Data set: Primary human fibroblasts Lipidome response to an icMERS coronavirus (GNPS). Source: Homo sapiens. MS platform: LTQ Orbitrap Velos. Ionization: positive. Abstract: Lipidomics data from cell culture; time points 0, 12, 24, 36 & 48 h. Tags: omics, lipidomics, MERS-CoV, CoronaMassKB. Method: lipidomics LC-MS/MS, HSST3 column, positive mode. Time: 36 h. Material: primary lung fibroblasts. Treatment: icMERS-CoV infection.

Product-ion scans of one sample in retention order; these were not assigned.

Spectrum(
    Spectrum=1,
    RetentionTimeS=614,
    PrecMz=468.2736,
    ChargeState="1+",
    msms=[(237.262, 89), (335.313, 76), (384.386, 72), (407.443, 113), (408.372, 190), (409.316, 141), (410.269, 566), (411.257, 71), (412.241, 85), (423.392, 100), (432.423, 84), (433.344, 112), (435.401, 83), (436.423, 135), (449.396, 363), (450.351, 999), (451.306, 462), (459.877, 73)]
)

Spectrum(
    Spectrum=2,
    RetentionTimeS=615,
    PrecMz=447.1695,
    msms=[(259.012, 67), (335.043, 155), (391.106, 999), (447.168, 150)]
)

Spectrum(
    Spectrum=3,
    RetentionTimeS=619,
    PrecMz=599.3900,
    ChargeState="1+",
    msms=[(184.103, 472), (216.086, 530), (298.186, 999), (302.167, 264), (385.283, 238), (459.326, 99), (467.391, 372), (499.310, 846), (543.138, 51)]
)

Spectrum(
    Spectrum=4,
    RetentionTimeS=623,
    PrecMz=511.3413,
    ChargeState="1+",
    msms=[(279.212, 106), (323.282, 117), (379.359, 127), (381.298, 104), (410.299, 126), (423.292, 106), (433.349, 111), (435.219, 170), (437.354, 160), (449.371, 103), (451.376, 433), (453.440, 789), (465.323, 170), (466.204, 107), (479.419, 483), (493.443, 999), (494.298, 203), (502.871, 133)]
)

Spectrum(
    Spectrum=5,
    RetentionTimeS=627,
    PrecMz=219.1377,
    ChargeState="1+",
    msms=[(83.093, 50), (97.060, 47), (119.026, 44), (123.127, 58), (131.077, 50), (135.122, 191), (149.070, 315), (159.116, 71), (161.188, 155), (163.160, 146), (175.160, 114), (177.137, 212), (178.010, 45), (191.137, 179), (201.115, 999), (201.964, 58)]
)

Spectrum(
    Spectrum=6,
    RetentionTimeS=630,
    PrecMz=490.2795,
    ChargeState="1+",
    msms=[(353.396, 56), (370.341, 66), (376.248, 62), (387.235, 183), (388.242, 112), (409.366, 70), (413.310, 73), (427.371, 106), (430.194, 135), (432.298, 79), (433.310, 66), (434.324, 121), (444.469, 71), (454.319, 81), (455.308, 211), (458.339, 203), (472.330, 496), (473.288, 999)]
)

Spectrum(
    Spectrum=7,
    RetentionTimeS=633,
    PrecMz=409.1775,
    msms=[(140.073, 111), (293.228, 66), (297.262, 62), (306.250, 42), (307.264, 60), (308.207, 108), (309.221, 79), (321.386, 49), (335.286, 56), (336.296, 48), (349.209, 148), (351.310, 101), (363.359, 181), (373.285, 94), (377.284, 146), (390.315, 275), (391.295, 999), (392.291, 227)]
)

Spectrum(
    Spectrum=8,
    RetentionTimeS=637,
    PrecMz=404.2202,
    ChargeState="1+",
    msms=[(251.160, 270), (292.201, 194), (302.185, 129), (320.159, 52), (320.196, 62), (333.239, 123), (376.258, 999)]
)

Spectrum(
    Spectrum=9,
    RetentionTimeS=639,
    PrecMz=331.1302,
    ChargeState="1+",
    msms=[(149.081, 41), (174.977, 487), (180.971, 52), (209.128, 55), (227.095, 82), (231.036, 347), (247.168, 50), (273.207, 44), (275.055, 999), (285.185, 49), (313.185, 276)]
)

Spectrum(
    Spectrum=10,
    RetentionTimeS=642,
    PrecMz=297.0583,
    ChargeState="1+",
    msms=[(116.037, 510), (123.074, 66), (140.177, 112), (149.160, 51), (155.168, 45), (175.044, 949), (223.172, 78), (224.023, 111), (237.186, 58), (243.214, 59), (251.222, 117), (255.241, 47), (261.279, 74), (265.203, 81), (278.341, 88), (279.250, 999), (280.142, 58)]
)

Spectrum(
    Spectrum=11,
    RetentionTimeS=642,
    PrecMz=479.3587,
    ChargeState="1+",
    msms=[(102.127, 269), (103.131, 126), (161.036, 108), (163.051, 328), (165.067, 42), (179.046, 302), (193.062, 590), (273.027, 43), (308.195, 172), (367.069, 72), (369.182, 45), (374.243, 113), (392.253, 288), (423.132, 999), (447.168, 93)]
)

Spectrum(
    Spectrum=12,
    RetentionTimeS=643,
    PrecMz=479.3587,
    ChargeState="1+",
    msms=[(392.341, 999), (423.224, 653), (447.237, 138), (461.378, 74)]
)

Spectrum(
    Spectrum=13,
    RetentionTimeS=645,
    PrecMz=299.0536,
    msms=[(116.116, 276), (118.148, 108), (123.125, 84), (140.181, 56), (177.161, 95), (211.228, 56), (217.170, 100), (225.248, 108), (226.096, 163), (239.233, 112), (241.279, 68), (243.179, 125), (253.282, 106), (255.216, 173), (271.264, 129), (280.290, 120), (281.213, 999), (282.066, 81)]
)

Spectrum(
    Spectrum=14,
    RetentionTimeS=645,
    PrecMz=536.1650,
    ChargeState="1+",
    msms=[(149.044, 614), (167.055, 178), (221.084, 104), (223.063, 81), (225.042, 78), (239.094, 69), (281.050, 610), (299.061, 999), (326.965, 82), (341.017, 79), (344.975, 339), (359.028, 137), (415.035, 194)]
)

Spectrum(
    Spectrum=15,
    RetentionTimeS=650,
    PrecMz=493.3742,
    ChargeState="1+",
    msms=[(102.084, 679), (118.156, 61), (261.206, 40), (338.293, 51), (380.281, 619), (381.277, 419), (392.267, 999), (417.326, 41), (433.227, 91), (435.407, 124), (447.338, 41), (457.379, 47), (461.244, 68), (463.276, 110), (475.286, 249), (476.327, 170)]
)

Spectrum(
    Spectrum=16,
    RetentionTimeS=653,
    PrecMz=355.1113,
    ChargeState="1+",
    msms=[(103.120, 160), (119.107, 65), (175.179, 114), (176.218, 73), (219.087, 202), (225.224, 64), (233.150, 168), (267.013, 157), (277.233, 81), (281.251, 96), (295.220, 400), (299.216, 81), (309.326, 74), (319.203, 133), (323.242, 160), (325.264, 89), (337.248, 999), (338.254, 226)]
)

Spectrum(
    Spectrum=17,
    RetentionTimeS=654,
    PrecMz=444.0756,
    msms=[(116.052, 999), (119.084, 64), (123.116, 505), (124.120, 248), (148.024, 163), (159.064, 79), (179.996, 257), (202.107, 61), (216.122, 558), (217.125, 430), (218.128, 124), (228.122, 384), (229.125, 340), (230.127, 88), (342.140, 105), (361.134, 177), (372.264, 63), (426.259, 65)]
)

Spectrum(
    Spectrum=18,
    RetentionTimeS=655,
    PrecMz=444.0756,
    msms=[(116.032, 466), (180.034, 999), (228.160, 41), (229.210, 53), (264.136, 52), (296.074, 57), (381.312, 47), (386.473, 46), (399.361, 41), (400.372, 43), (409.382, 75), (412.318, 69), (425.396, 65), (426.354, 168), (427.353, 230)]
)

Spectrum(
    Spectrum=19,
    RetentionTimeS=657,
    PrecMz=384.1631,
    msms=[(102.107, 166), (234.248, 141), (278.255, 98), (296.308, 79), (297.192, 86), (302.284, 81), (321.251, 66), (324.339, 111), (326.396, 58), (334.888, 152), (338.366, 153), (339.325, 101), (348.360, 215), (349.406, 101), (352.208, 265), (365.322, 82), (366.310, 999), (367.266, 486)]
)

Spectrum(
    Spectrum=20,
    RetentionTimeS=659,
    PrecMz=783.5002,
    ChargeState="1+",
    msms=[(308.140, 55), (374.314, 61), (392.288, 999), (485.187, 70), (707.591, 44), (723.532, 85), (751.403, 99), (765.559, 245), (766.609, 90)]
)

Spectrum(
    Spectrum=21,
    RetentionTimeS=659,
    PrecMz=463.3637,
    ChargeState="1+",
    msms=[(275.007, 413), (351.038, 277), (376.258, 451), (407.100, 999)]
)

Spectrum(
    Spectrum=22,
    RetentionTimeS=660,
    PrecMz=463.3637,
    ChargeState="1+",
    msms=[(376.304, 284), (407.156, 999), (445.380, 89), (446.180, 128)]
)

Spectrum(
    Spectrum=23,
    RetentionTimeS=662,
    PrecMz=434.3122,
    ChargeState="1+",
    msms=[(97.065, 72), (98.984, 289), (105.069, 73), (115.075, 62), (139.072, 64), (165.101, 380), (166.105, 194), (183.112, 118), (184.117, 70), (199.169, 153), (308.196, 131), (332.134, 101), (333.135, 287), (334.203, 63), (350.241, 142), (376.258, 999), (389.199, 191), (416.279, 70)]
)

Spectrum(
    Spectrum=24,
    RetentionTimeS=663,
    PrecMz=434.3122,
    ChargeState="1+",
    msms=[(166.131, 145), (320.939, 204), (321.962, 154), (322.954, 391), (325.004, 162), (350.294, 148), (376.240, 575), (378.243, 182), (388.301, 136), (389.242, 897), (392.350, 362), (398.276, 134), (399.309, 160), (402.331, 174), (416.334, 999), (417.273, 663), (425.159, 186), (425.903, 558)]
)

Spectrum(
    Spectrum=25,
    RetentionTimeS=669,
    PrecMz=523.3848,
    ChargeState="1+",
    msms=[(132.098, 999), (392.329, 59), (436.347, 104), (463.463, 58), (465.415, 72), (487.279, 69), (491.333, 78), (505.250, 348), (506.266, 89)]
)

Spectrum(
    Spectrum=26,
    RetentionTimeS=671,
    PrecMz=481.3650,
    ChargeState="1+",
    msms=[(90.934, 237), (119.049, 999), (167.054, 280), (304.209, 293), (345.162, 404), (425.137, 607), (460.277, 287), (481.370, 891)]
)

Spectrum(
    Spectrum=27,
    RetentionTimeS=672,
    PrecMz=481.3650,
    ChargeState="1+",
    msms=[(392.327, 236), (393.267, 999), (394.267, 833), (421.259, 44), (449.320, 41), (463.297, 128)]
)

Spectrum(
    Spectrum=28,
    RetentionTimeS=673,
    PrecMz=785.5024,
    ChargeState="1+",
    msms=[(120.965, 185), (121.067, 54), (133.086, 260), (184.044, 59), (184.074, 130), (199.168, 767), (207.997, 999), (227.200, 309), (260.817, 61), (308.903, 62), (319.041, 62), (346.780, 56), (466.279, 68), (577.514, 60), (578.520, 231), (600.512, 62), (601.094, 67), (748.698, 54)]
)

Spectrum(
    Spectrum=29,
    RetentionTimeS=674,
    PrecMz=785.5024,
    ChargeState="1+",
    msms=[(199.213, 237), (208.019, 256), (393.341, 401), (394.324, 284), (578.716, 389), (600.662, 218), (698.659, 430), (700.333, 197), (725.583, 287), (727.452, 210), (749.399, 209), (753.498, 441), (767.582, 691), (768.628, 725), (769.234, 250), (777.036, 758), (777.649, 358), (785.492, 999)]
)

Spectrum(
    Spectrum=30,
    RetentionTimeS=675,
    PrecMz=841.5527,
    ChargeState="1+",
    msms=[(403.226, 81), (455.295, 113), (656.115, 263), (656.787, 999), (693.477, 90), (711.451, 83), (741.706, 170), (743.804, 131), (753.778, 88), (754.809, 85), (755.866, 81), (769.048, 89), (781.248, 100), (783.658, 180), (806.557, 90), (809.527, 158), (823.579, 364), (824.701, 298)]
)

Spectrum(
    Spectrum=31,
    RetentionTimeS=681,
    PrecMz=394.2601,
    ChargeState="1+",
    msms=[(308.194, 172), (309.199, 428), (310.202, 999), (376.249, 612), (394.260, 528)]
)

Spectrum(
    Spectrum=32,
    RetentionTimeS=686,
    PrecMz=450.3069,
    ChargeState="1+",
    msms=[(308.196, 590), (374.243, 356), (392.253, 999), (450.307, 109)]
)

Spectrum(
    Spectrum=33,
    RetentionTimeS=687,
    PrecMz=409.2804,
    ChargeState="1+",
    msms=[(287.187, 41), (309.355, 49), (311.321, 120), (336.390, 108), (349.342, 161), (351.358, 72), (353.167, 53), (373.345, 86), (374.338, 72), (375.412, 55), (377.387, 54), (391.350, 999), (392.324, 952)]
)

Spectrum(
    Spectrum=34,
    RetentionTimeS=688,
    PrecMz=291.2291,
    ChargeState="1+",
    msms=[(151.072, 97), (221.150, 999), (291.228, 273)]
)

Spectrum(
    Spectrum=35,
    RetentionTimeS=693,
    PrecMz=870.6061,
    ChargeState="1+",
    msms=[(566.345, 227), (586.477, 273), (685.753, 999), (707.811, 415), (783.594, 383), (803.758, 726), (805.634, 233), (810.551, 235), (821.642, 247), (835.691, 320), (838.590, 341), (840.279, 236), (852.026, 226), (852.753, 441), (853.472, 460), (858.006, 249), (861.617, 274), (862.352, 280)]
)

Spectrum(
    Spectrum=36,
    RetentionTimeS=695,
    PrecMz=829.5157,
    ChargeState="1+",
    msms=[(224.050, 252), (602.464, 196), (699.399, 127), (715.524, 153), (716.617, 396), (741.541, 143), (742.657, 539), (745.957, 289), (768.685, 150), (769.848, 142), (771.517, 174), (797.385, 284), (811.439, 466), (812.590, 790), (813.324, 513), (821.149, 999), (821.826, 127), (829.507, 877)]
)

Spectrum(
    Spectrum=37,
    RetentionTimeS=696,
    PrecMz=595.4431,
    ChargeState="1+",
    msms=[(144.067, 999), (203.995, 835), (535.367, 689), (537.443, 105), (563.361, 69), (577.400, 191), (578.365, 88)]
)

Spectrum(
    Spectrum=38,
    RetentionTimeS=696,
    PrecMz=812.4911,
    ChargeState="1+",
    msms=[(120.966, 192), (207.997, 999), (605.548, 255), (627.531, 107)]
)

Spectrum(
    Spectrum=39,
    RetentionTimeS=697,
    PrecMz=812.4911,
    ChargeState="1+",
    msms=[(207.915, 275), (605.614, 394), (627.585, 999), (714.725, 155), (725.103, 49), (725.705, 374), (794.716, 98), (795.576, 48)]
)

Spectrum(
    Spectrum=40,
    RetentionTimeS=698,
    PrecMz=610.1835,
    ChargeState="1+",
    msms=[(149.044, 485), (167.055, 134), (221.084, 498), (225.042, 76), (239.094, 309), (266.998, 129), (268.977, 46), (281.050, 285), (285.009, 999), (299.061, 492), (326.965, 40), (344.976, 153), (355.069, 827), (400.984, 263), (415.035, 64), (418.994, 180)]
)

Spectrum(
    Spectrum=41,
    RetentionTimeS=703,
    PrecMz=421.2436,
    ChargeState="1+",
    msms=[(319.183, 999), (337.187, 168), (375.277, 74), (376.259, 355), (403.309, 59)]
)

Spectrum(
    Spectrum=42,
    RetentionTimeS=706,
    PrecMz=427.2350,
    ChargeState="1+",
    msms=[(101.059, 64), (111.044, 151), (123.041, 46), (129.054, 110), (139.112, 67), (140.106, 999), (149.022, 40), (149.060, 60), (185.116, 117), (193.048, 56), (203.126, 93), (217.084, 48), (255.120, 43), (341.064, 80), (359.075, 48), (427.236, 116)]
)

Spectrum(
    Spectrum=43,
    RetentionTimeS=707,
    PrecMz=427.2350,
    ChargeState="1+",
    msms=[(129.134, 130), (140.054, 294), (185.126, 300), (203.131, 111), (269.282, 999), (287.238, 262), (295.233, 113), (297.302, 112), (315.376, 531), (325.280, 129), (341.261, 122), (367.353, 278), (369.387, 160), (381.301, 126), (395.257, 246), (408.430, 142), (409.365, 773), (410.293, 674)]
)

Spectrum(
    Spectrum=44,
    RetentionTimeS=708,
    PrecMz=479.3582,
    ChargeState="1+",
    msms=[(102.128, 56), (308.196, 607), (374.242, 342), (392.253, 999)]
)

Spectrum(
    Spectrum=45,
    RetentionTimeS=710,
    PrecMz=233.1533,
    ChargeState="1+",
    msms=[(109.094, 74), (111.103, 72), (123.051, 81), (135.107, 150), (137.053, 97), (149.049, 244), (151.110, 50), (159.138, 42), (163.173, 189), (173.086, 64), (175.226, 106), (177.094, 278), (187.084, 122), (189.180, 75), (191.122, 315), (205.084, 511), (215.099, 999), (216.161, 43)]
)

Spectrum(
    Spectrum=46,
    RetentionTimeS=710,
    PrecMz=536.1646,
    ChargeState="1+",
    msms=[(149.045, 497), (167.055, 147), (221.084, 106), (223.063, 100), (239.094, 76), (281.051, 595), (299.061, 999), (326.965, 46), (341.017, 85), (344.975, 201), (359.028, 159), (411.096, 72), (412.100, 68), (415.036, 491), (467.158, 55), (468.161, 111)]
)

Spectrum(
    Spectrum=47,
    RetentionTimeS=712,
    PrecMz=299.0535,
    msms=[(116.068, 95), (149.090, 42), (225.194, 68), (226.149, 50), (229.264, 40), (235.285, 79), (239.151, 82), (241.169, 45), (243.172, 99), (253.151, 135), (255.298, 41), (257.220, 73), (263.258, 115), (267.190, 69), (271.234, 159), (280.323, 224), (281.215, 999), (282.121, 69)]
)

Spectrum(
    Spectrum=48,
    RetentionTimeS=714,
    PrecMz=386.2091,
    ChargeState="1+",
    msms=[(250.092, 42), (323.379, 107), (330.196, 41), (341.318, 64), (351.309, 99), (354.269, 56), (368.226, 334), (369.219, 999)]
)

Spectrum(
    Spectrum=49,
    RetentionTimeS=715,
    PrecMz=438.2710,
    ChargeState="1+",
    msms=[(298.170, 69), (338.251, 272), (393.287, 169), (421.227, 999)]
)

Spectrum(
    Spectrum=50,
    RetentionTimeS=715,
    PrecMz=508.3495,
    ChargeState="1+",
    msms=[(98.881, 45), (106.895, 57), (116.143, 76), (129.079, 49), (135.080, 233), (173.095, 142), (175.946, 90), (194.016, 43), (223.132, 999), (266.156, 41), (291.192, 67), (309.204, 89), (327.939, 41), (426.980, 55), (489.944, 79), (490.944, 275)]
)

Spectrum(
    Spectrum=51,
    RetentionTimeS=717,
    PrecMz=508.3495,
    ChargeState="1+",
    msms=[(223.088, 177), (421.350, 51), (490.404, 166), (491.353, 999)]
)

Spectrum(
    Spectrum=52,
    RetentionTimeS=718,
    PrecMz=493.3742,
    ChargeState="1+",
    msms=[(102.076, 486), (363.279, 57), (374.243, 108), (380.450, 109), (381.303, 111), (391.165, 59), (392.284, 999), (405.373, 78), (417.250, 353), (433.268, 201), (435.293, 369), (448.251, 216), (457.419, 119), (458.313, 60), (461.347, 143), (475.332, 734), (476.286, 673), (484.703, 65)]
)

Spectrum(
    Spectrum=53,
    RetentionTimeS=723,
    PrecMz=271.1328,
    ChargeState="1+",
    msms=[(149.013, 325), (155.103, 52), (169.187, 61), (173.139, 61), (195.139, 83), (197.084, 97), (201.152, 83), (211.067, 120), (213.120, 77), (215.161, 233), (225.175, 147), (227.216, 62), (229.192, 118), (235.228, 108), (239.201, 73), (243.185, 404), (253.154, 999), (254.266, 288)]
)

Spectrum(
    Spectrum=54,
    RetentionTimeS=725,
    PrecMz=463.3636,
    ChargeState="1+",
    msms=[(351.227, 93), (362.330, 122), (363.187, 59), (375.318, 71), (376.263, 813), (390.349, 60), (393.328, 69), (399.382, 69), (403.200, 180), (404.122, 80), (405.370, 213), (407.232, 164), (417.445, 74), (427.452, 88), (431.353, 218), (445.352, 925), (446.200, 999), (454.665, 69)]
)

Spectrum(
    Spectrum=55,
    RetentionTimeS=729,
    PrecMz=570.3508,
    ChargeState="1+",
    msms=[(123.116, 248), (140.106, 47), (155.130, 40), (176.091, 52), (202.106, 64), (216.122, 935), (258.133, 38), (298.200, 38), (316.198, 43), (356.229, 911), (382.244, 38), (570.349, 999)]
)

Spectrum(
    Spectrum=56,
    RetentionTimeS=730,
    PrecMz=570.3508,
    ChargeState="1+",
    msms=[(216.071, 512), (298.146, 42), (356.246, 999), (357.242, 68), (416.201, 50), (438.300, 56), (552.192, 57), (553.380, 65), (555.336, 59)]
)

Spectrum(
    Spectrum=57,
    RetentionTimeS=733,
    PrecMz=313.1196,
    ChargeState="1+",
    msms=[(83.101, 228), (138.082, 102), (149.061, 69), (175.011, 224), (183.184, 164), (225.130, 93), (229.080, 65), (239.184, 72), (253.190, 177), (255.232, 64), (257.063, 999), (267.229, 180), (271.220, 317), (277.245, 240), (281.218, 79), (283.169, 62), (285.263, 173), (295.202, 796)]
)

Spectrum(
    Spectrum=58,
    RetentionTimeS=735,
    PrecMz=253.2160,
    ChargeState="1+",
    msms=[(179.124, 43), (193.203, 54), (197.119, 51), (207.178, 137), (217.179, 191), (221.102, 261), (225.204, 41), (235.195, 999)]
)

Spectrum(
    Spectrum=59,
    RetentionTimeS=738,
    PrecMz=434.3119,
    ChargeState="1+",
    msms=[(102.081, 368), (320.937, 300), (322.088, 264), (322.953, 768), (324.110, 160), (324.994, 164), (332.271, 214), (350.289, 217), (364.216, 104), (374.377, 196), (376.355, 435), (389.284, 107), (398.314, 104), (399.292, 119), (402.454, 88), (416.292, 999), (417.254, 568), (426.018, 111)]
)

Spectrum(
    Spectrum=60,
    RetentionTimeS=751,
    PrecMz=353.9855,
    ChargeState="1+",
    msms=[(116.053, 530), (149.059, 24), (172.980, 29), (190.990, 28), (206.967, 262), (224.978, 56), (241.140, 25), (245.061, 44), (278.041, 33), (290.041, 74), (319.998, 25), (353.985, 999)]
)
